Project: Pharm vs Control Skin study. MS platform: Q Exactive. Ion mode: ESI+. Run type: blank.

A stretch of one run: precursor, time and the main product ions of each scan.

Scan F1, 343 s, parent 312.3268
312.3271 999
177.1278 113
74.0605 79
74.0966 78
192.9102 52
106.9530 47
248.9002 45

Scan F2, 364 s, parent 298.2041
266.1834 999
275.1880 516
233.1409 485
277.6901 401
257.1760 287
224.1357 272
57.0705 201
97.0158 135
97.0224 112

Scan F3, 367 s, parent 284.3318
284.3315 999
57.0704 122
78.1815 115
102.2689 56
80.6765 51

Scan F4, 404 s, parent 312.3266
312.3265 999
60.0450 134
268.2012 46
86.0965 42
60.0642 35
97.0653 35

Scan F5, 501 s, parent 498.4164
171.0143 999
153.0040 400
155.0189 257
239.1136 192
475.3980 152
244.0664 54
225.0943 54
244.0923 52
58.9602 45

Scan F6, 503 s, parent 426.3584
167.0555 999
149.0452 464
375.0567 57
407.9743 56
338.3795 55
377.6599 53
140.8768 50
174.8184 50
84.9429 44

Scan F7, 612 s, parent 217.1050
80.9481 999
217.1051 325
90.9767 265
78.0757 38
107.9669 26
52.9061 13

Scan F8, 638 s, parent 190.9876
149.9615 999
167.9724 281
90.9479 271
190.9877 259
105.9629 243
172.9773 217
113.9639 145
131.9747 114
78.0901 103
72.9377 87
167.9507 72
59.0498 53
154.9464 49
52.0148 35
